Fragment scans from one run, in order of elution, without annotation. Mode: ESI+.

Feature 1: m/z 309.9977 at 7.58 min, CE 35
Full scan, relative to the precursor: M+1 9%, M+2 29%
283.074 | 14; 282.017 | 100; 281.206 | 18; 269.039 | 6; 267.897 | 63; 267.154 | 17;
247.080 | 19; 246.125 | 67; 245.035 | 23; 244.040 | 44; 210.110 | 7; 209.184 | 7;
208.154 | 7; 204.088 | 26; 203.058 | 7; 202.090 | 15; 180.084 | 5; 177.088 | 9

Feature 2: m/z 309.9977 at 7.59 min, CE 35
283.143 | 12; 282.062 | 100; 281.308 | 27; 280.004 | 9; 268.991 | 6; 267.969 | 66;
267.115 | 11; 266.021 | 5; 247.014 | 22; 246.045 | 81; 245.091 | 24; 244.049 | 47;
211.113 | 6; 209.209 | 12; 208.062 | 8; 204.091 | 27; 202.053 | 17; 177.052 | 7

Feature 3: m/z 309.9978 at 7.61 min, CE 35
283.092 | 12; 282.012 | 100; 281.053 | 14; 269.012 | 7; 267.969 | 62; 267.240 | 13;
247.124 | 20; 246.016 | 72; 245.049 | 20; 244.054 | 32; 211.215 | 5; 209.127 | 11;
208.211 | 8; 203.979 | 24; 203.178 | 5; 202.085 | 13; 177.046 | 8; 175.082 | 4

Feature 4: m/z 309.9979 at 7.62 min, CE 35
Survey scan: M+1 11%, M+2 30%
283.156 | 13; 282.052 | 100; 281.087 | 13; 269.062 | 6; 267.982 | 63; 267.075 | 7;
247.005 | 17; 246.020 | 58; 245.042 | 20; 244.024 | 30; 211.190 | 4; 209.214 | 6;
208.096 | 4; 204.089 | 18; 203.129 | 4; 202.051 | 12; 177.142 | 7; 175.083 | 4

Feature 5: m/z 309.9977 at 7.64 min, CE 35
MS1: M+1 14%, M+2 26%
282.974 | 11; 282.016 | 100; 281.152 | 18; 280.013 | 6; 269.064 | 6; 267.948 | 62;
266.948 | 7; 247.075 | 18; 246.010 | 69; 245.012 | 21; 244.050 | 42; 209.163 | 9;
208.123 | 6; 203.923 | 22; 203.049 | 5; 201.994 | 13; 177.122 | 5; 175.019 | 7

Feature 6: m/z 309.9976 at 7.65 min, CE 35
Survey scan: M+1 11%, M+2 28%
282.943 | 12; 281.986 | 100; 281.174 | 22; 280.106 | 7; 268.967 | 8; 268.056 | 58;
267.211 | 12; 246.982 | 17; 246.052 | 69; 245.089 | 25; 244.023 | 38; 210.163 | 7;
209.069 | 6; 208.100 | 6; 204.080 | 25; 202.066 | 13; 177.139 | 7; 175.107 | 6

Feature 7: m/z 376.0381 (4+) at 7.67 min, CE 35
308.917 | 13; 307.937 | 100

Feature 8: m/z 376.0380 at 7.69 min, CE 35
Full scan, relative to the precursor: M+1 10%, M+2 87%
309.017 | 13; 307.967 | 100

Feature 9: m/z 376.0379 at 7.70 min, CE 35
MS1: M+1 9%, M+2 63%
308.999 | 11; 307.967 | 100

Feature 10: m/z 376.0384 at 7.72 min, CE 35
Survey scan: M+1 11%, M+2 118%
309.091 | 12; 307.971 | 100

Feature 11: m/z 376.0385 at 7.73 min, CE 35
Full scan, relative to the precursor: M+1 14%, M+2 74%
308.929 | 11; 307.938 | 100

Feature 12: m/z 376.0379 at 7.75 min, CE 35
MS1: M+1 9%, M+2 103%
308.978 | 10; 307.972 | 100

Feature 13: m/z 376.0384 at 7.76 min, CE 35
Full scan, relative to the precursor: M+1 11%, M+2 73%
308.997 | 11; 307.973 | 100

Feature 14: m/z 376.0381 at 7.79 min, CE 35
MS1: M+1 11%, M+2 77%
309.015 | 10; 307.996 | 100

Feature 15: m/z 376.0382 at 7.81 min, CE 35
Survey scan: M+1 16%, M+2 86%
308.936 | 12; 307.941 | 100

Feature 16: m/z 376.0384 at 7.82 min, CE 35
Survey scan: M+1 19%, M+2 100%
309.048 | 13; 307.952 | 100

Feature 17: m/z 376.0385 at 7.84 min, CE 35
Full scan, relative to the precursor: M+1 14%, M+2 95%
309.097 | 12; 307.979 | 100

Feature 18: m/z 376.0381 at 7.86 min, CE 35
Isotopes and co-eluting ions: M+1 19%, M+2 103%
308.986 | 11; 307.996 | 100

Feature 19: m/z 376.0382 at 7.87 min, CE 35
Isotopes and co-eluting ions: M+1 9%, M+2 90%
309.000 | 12; 307.976 | 100

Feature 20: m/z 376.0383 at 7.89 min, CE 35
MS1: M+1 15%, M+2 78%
309.039 | 12; 307.910 | 100

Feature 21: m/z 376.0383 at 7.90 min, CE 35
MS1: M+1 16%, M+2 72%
309.051 | 11; 307.939 | 100

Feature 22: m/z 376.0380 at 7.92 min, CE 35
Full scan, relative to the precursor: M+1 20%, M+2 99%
308.995 | 12; 307.977 | 100

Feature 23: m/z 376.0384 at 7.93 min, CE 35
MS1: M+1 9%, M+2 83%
308.890 | 12; 307.947 | 100

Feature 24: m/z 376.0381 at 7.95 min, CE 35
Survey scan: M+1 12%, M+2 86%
308.987 | 12; 307.961 | 100

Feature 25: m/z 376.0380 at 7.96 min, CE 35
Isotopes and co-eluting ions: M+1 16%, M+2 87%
309.011 | 12; 307.902 | 100

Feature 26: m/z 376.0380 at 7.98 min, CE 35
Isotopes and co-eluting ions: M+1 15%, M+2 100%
309.006 | 11; 307.926 | 100

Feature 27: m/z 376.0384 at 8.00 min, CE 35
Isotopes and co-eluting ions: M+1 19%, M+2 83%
309.008 | 12; 307.969 | 100

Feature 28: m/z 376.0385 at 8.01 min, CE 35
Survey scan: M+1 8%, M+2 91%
309.024 | 13; 307.900 | 100

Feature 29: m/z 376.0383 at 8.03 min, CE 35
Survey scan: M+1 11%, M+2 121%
309.025 | 13; 307.936 | 100

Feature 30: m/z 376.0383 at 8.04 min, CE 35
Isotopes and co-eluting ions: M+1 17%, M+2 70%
309.097 | 12; 307.955 | 100

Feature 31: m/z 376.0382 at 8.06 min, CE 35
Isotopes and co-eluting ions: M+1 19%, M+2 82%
308.986 | 12; 307.918 | 100

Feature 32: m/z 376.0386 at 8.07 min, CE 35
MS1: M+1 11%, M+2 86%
308.922 | 11; 307.934 | 100

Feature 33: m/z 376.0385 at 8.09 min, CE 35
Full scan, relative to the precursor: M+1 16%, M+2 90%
308.949 | 12; 307.934 | 100

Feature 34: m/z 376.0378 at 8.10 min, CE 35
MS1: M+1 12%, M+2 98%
309.006 | 10; 307.992 | 100

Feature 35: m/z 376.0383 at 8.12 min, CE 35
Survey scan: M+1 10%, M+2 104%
308.987 | 13; 307.975 | 100

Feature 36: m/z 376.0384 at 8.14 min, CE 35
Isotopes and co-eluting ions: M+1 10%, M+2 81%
308.982 | 12; 307.968 | 100

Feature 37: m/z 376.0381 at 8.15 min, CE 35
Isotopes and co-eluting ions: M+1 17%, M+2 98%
308.992 | 11; 307.978 | 100

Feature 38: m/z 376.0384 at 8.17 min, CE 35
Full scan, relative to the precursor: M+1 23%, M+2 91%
308.999 | 13; 307.975 | 100

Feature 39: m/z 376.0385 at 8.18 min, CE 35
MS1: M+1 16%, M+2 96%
309.010 | 12; 307.883 | 100

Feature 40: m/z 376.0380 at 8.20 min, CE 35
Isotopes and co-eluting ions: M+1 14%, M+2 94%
309.018 | 12; 307.982 | 100

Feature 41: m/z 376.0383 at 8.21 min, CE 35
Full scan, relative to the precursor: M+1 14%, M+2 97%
309.095 | 11; 307.960 | 100

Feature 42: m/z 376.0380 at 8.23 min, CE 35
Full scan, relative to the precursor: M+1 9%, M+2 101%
309.021 | 13; 307.935 | 100

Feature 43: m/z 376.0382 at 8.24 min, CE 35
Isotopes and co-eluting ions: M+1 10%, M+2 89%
308.998 | 11; 307.951 | 100

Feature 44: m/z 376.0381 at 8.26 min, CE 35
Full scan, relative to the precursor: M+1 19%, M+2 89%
309.026 | 13; 307.932 | 100

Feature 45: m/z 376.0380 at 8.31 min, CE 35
309.048 | 12; 307.991 | 100

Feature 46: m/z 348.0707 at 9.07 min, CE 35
137.194 | 5; 136.125 | 100

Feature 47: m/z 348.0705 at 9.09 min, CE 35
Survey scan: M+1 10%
137.118 | 6; 136.134 | 100

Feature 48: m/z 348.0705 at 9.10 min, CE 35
340.047 | 3; 137.092 | 5; 136.107 | 100

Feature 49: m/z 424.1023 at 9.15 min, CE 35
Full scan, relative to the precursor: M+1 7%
406.160 | 2; 349.028 | 13; 296.125 | 8; 295.044 | 100; 278.017 | 7; 277.022 | 64;
260.128 | 5; 259.063 | 24; 192.012 | 2

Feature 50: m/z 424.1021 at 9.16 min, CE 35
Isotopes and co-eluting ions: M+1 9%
350.110 | 2; 349.029 | 13; 296.161 | 9; 295.083 | 100; 278.071 | 9; 277.005 | 67;
260.005 | 4; 259.041 | 26

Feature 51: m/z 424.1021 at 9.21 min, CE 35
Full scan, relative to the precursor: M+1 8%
350.183 | 2; 349.059 | 14; 296.010 | 10; 295.041 | 100; 278.055 | 7; 276.995 | 65;
260.028 | 4; 259.072 | 25

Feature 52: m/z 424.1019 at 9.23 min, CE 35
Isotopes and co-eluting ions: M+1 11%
349.060 | 12; 295.993 | 9; 295.060 | 100; 278.143 | 7; 277.039 | 61; 260.037 | 5;
259.035 | 23

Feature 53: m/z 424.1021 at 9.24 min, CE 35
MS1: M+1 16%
348.964 | 13; 296.121 | 9; 295.030 | 100; 278.104 | 9; 276.984 | 69; 260.128 | 6;
259.054 | 23

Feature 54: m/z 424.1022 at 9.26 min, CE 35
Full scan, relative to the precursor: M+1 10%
406.143 | 2; 349.137 | 13; 296.112 | 11; 295.069 | 100; 278.047 | 7; 276.991 | 68;
260.146 | 7; 259.069 | 27

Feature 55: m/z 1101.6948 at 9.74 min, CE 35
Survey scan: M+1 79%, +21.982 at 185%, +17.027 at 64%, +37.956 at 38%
1084.576 | 11; 1083.538 | 24; 1044.411 | 17; 1043.420 | 34; 893.460 | 5; 892.464 | 17;
891.636 | 5; 834.531 | 6; 745.376 | 5; 666.299 | 36; 665.264 | 100; 648.257 | 7;
647.246 | 17; 608.386 | 5; 607.252 | 8; 486.253 | 10; 485.207 | 11; 339.300 | 8

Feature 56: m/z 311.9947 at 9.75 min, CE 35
284.990 | 11; 283.925 | 93; 283.034 | 37; 281.936 | 69; 269.871 | 51; 268.946 | 20;
267.934 | 21; 248.101 | 31; 247.099 | 51; 246.099 | 100; 245.032 | 14; 243.993 | 24;
211.059 | 11; 210.172 | 10; 209.111 | 10; 203.998 | 32; 202.005 | 10; 177.061 | 9

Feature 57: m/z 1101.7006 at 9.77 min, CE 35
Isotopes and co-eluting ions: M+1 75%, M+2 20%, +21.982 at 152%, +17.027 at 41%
1084.548 | 14; 1083.582 | 20; 1044.429 | 19; 1043.393 | 38; 892.366 | 13; 891.651 | 7;
859.359 | 6; 667.382 | 6; 666.248 | 44; 665.238 | 100; 648.355 | 10; 647.277 | 21;
607.353 | 8; 536.018 | 6; 504.255 | 6; 486.220 | 10; 485.272 | 13; 339.242 | 7

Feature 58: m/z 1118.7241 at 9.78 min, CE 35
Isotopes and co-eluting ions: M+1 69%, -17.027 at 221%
1101.529 | 100; 1098.535 | 3; 1067.163 | 3; 1051.382 | 3; 1043.615 | 4; 1022.458 | 4;
1020.210 | 10; 1018.449 | 3; 977.267 | 2; 925.880 | 20; 924.898 | 9; 924.181 | 4;
906.439 | 2; 882.954 | 5; 878.807 | 2; 876.728 | 3; 851.694 | 3; 821.455 | 2

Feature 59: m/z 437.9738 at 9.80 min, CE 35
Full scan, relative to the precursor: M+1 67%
421.022 | 64; 420.396 | 23; 418.942 | 7; 403.061 | 8; 395.012 | 10; 393.899 | 100;
391.853 | 2; 376.908 | 5; 357.830 | 5; 333.032 | 8; 315.040 | 2; 304.999 | 3

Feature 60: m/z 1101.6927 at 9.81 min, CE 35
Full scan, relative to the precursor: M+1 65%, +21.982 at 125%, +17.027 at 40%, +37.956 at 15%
1084.682 | 12; 1083.557 | 25; 1044.339 | 9; 1043.361 | 31; 892.354 | 12; 891.453 | 8;
745.393 | 6; 666.374 | 29; 665.253 | 100; 648.326 | 7; 647.266 | 19; 632.305 | 6;
607.147 | 9; 536.242 | 4; 486.147 | 12; 485.263 | 13; 391.239 | 4; 339.180 | 5

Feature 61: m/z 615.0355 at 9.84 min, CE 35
424.007 | 8; 422.938 | 100; 404.949 | 10

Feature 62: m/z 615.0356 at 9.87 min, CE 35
424.070 | 4; 422.989 | 100; 404.983 | 11

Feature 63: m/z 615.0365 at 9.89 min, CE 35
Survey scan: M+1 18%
424.080 | 7; 423.002 | 100; 404.910 | 10

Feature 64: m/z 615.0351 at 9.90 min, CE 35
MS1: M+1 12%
423.992 | 5; 422.911 | 100; 404.958 | 10

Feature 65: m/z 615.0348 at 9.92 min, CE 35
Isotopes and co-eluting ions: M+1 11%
424.026 | 6; 422.977 | 100; 404.961 | 11

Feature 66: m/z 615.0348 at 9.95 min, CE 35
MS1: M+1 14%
424.062 | 7; 422.994 | 100; 404.924 | 11

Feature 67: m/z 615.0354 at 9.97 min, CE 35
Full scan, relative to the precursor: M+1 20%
424.011 | 6; 423.013 | 100; 404.975 | 10

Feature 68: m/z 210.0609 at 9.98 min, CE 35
193.958 | 6; 192.940 | 100; 175.099 | 7

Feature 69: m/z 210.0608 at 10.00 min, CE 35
193.998 | 6; 192.922 | 100; 175.046 | 9

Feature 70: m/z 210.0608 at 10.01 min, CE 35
194.065 | 5; 192.952 | 100; 174.963 | 8

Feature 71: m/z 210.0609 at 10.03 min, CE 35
193.997 | 5; 192.949 | 100; 175.046 | 8

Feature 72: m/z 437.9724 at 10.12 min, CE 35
420.878 | 43; 420.099 | 6; 418.967 | 4; 402.982 | 5; 395.016 | 11; 393.907 | 100;
392.088 | 2; 376.996 | 2; 333.038 | 4; 305.009 | 2

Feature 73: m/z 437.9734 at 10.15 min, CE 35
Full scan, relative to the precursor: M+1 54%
421.001 | 38; 420.184 | 4; 418.953 | 4; 403.071 | 4; 395.028 | 8; 393.905 | 100;
391.971 | 3; 376.839 | 2; 332.987 | 3

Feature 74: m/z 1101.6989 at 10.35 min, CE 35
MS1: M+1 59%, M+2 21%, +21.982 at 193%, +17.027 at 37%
1084.595 | 12; 1083.574 | 18; 1044.383 | 18; 1043.399 | 30; 893.354 | 4; 892.323 | 10;
891.583 | 5; 834.328 | 6; 667.334 | 4; 666.210 | 38; 665.242 | 100; 648.401 | 7;
647.265 | 18; 632.341 | 5; 607.292 | 8; 486.200 | 10; 485.219 | 9; 339.175 | 6

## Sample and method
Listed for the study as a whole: Arabidopsis thaliana, blank sample
Mass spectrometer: LTQ-FT (Thermo Fisher Scientific)
Sample: tissue: leaf; ecotype: Col-0; organism: Arabidopsis thaliana; genotype: wild-type
Title: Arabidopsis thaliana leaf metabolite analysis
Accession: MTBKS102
